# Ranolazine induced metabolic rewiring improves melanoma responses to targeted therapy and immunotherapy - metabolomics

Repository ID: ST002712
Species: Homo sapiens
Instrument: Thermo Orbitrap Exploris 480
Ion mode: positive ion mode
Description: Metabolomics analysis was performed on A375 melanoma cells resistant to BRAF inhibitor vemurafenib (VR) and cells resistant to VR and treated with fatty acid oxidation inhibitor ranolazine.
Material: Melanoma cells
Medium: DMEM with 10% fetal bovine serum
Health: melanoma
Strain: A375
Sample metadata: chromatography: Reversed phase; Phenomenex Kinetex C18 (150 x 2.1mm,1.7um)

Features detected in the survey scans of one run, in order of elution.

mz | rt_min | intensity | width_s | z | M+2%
193.989 | 3.92 | 1.2e5 | 9 | - | -
181.995 | 3.92 | 6.1e4 | 1 | - | -
403.215 | 3.92 | 5.9e4 | 7 | - | -
145.986 | 3.92 | 5.3e4 | 6 | - | -
194.116 | 3.93 | 1.6e5 | 2 | - | -
201.991 | 3.93 | 6.7e4 | 2 | - | -
299.110 | 3.93 | 5.4e4 | 3 | - | -
88.039 | 3.93 | 4.8e4 | 3 | - | -
130.492 | 3.93 | 1.2e5 | 6 | - | -
164.067 | 3.93 | 5.3e4 | 2 | - | -
120.026 | 3.93 | 5.0e4 | 1 | - | -
171.101 | 3.94 | 5.7e4 | 1 | - | -
141.051 | 3.94 | 4.2e4 | 2 | - | -
167.999 | 3.94 | 8.8e5 | 10 | - | -
164.084 | 3.94 | 4.9e4 | 2 | - | -
126.972 | 3.95 | 8.6e5 | 9 | - | -
68.993 | 3.95 | 7.0e5 | 2 | - | -
131.974 | 3.95 | 4.4e5 | 15 | - | -
94.547 | 3.95 | 2.1e5 | 2 | - | -
110.026 | 3.95 | 7.2e4 | 4 | - | -
155.081 | 3.95 | 4.5e4 | 2 | - | -
111.522 | 3.95 | 6.0e5 | 4 | - | -
149.988 | 3.95 | 6.0e5 | 9 | - | -
117.024 | 3.95 | 1.5e5 | 7 | - | -
96.011 | 3.95 | 1.4e5 | 8 | - | -
172.991 | 3.95 | 9.7e4 | 7 | - | -
241.180 | 3.95 | 6.8e4 | 2 | - | -
161.494 | 3.95 | 6.3e4 | 3 | - | -
75.055 | 3.95 | 5.2e4 | 4 | - | -
299.277 | 3.95 | 4.9e4 | 3 | - | -
298.246 | 3.95 | 4.6e4 | 5 | - | -
90.507 | 3.96 | 8.6e5 | 1 | - | -
140.951 | 3.96 | 1.6e5 | 8 | - | -
127.972 | 3.96 | 1.1e5 | 7 | - | -
94.502 | 3.96 | 7.8e4 | 2 | - | -
281.267 | 3.96 | 4.9e4 | 14 | - | -
205.632 | 3.96 | 4.2e4 | 3 | - | -
125.530 | 3.96 | 1.9e5 | 8 | - | -
168.999 | 3.96 | 1.2e5 | 7 | - | -
115.039 | 3.96 | 6.0e4 | 3 | - | -
166.004 | 3.96 | 5.4e4 | 5 | - | -
118.050 | 3.96 | 4.6e4 | 2 | - | -
99.014 | 3.97 | 6.5e5 | 1 | - | -
113.029 | 3.97 | 9.6e4 | 1 | - | -
166.991 | 3.97 | 8.2e4 | 8 | - | -
115.527 | 3.97 | 8.1e4 | 7 | - | -
108.962 | 3.97 | 7.8e4 | 6 | - | -
86.060 | 3.97 | 5.1e4 | 5 | - | -
171.101 | 3.97 | 4.7e4 | 2 | - | -
156.138 | 3.97 | 4.5e4 | 3 | - | -
156.991 | 3.97 | 3.9e5 | 7 | - | -
150.988 | 3.97 | 8.1e4 | 8 | - | -
169.002 | 3.97 | 5.7e4 | 5 | - | -
272.230 | 3.97 | 5.6e4 | 3 | - | -
241.607 | 3.97 | 4.2e4 | 2 | - | -
178.991 | 3.97 | 2.5e5 | 11 | - | -
181.996 | 3.97 | 1.4e5 | 8 | - | -
119.029 | 3.97 | 1.1e5 | 2 | - | -
193.504 | 3.97 | 9.3e4 | 8 | - | -
155.975 | 3.97 | 5.8e4 | 4 | - | -
175.131 | 3.97 | 5.3e4 | 15 | - | -
124.978 | 3.97 | 5.3e4 | 3 | - | -
165.983 | 3.98 | 1.2e5 | 9 | - | -
175.018 | 3.98 | 5.6e4 | 9 | - | -
116.976 | 3.98 | 5.0e4 | 8 | - | -
113.029 | 3.98 | 9.2e4 | 5 | - | -
155.003 | 3.98 | 6.5e4 | 9 | - | -
162.076 | 3.98 | 4.6e4 | 8 | - | -
125.964 | 3.99 | 1.1e5 | 4 | - | -
106.992 | 3.99 | 7.7e4 | 8 | - | -
140.068 | 3.99 | 5.5e4 | 4 | - | -
275.938 | 3.99 | 4.7e4 | 6 | - | -
105.016 | 3.99 | 2.6e5 | 7 | - | -
227.410 | 3.99 | 1.8e5 | 4 | - | -
251.201 | 3.99 | 4.2e4 | 5 | - | -
197.154 | 4.00 | 5.3e4 | 6 | - | -
161.050 | 4.00 | 2.0e5 | 10 | - | -
247.943 | 4.00 | 1.7e5 | 8 | - | -
191.001 | 4.00 | 4.5e4 | 3 | - | -
199.029 | 4.01 | 7.0e5 | 8 | - | -
85.076 | 4.01 | 2.3e5 | 3 | - | -
163.018 | 4.01 | 8.9e4 | 7 | - | -
110.523 | 4.01 | 6.6e4 | 4 | - | -
381.131 | 4.01 | 6.1e4 | 4 | - | -
139.075 | 4.01 | 5.3e4 | 1 | - | -
125.055 | 4.01 | 5.4e4 | 2 | - | -
148.019 | 4.01 | 2.3e5 | 13 | - | -
171.034 | 4.01 | 1.5e5 | 10 | - | -
200.766 | 4.01 | 8.0e4 | 6 | - | -
130.008 | 4.02 | 6.1e5 | 12 | - | -
68.993 | 4.02 | 4.5e5 | 10 | - | -
176.013 | 4.02 | 4.0e5 | 10 | - | -
159.006 | 4.02 | 1.9e5 | 9 | - | -
125.003 | 4.02 | 5.3e4 | 2 | - | -
139.112 | 4.02 | 4.9e4 | 11 | - | -
170.985 | 4.02 | 4.4e4 | 18 | - | -
143.040 | 4.03 | 4.9e5 | 28 | - | -
110.023 | 4.03 | 1.7e5 | 4 | - | -
119.029 | 4.03 | 7.1e4 | 2 | - | -
200.033 | 4.03 | 6.2e4 | 4 | - | -
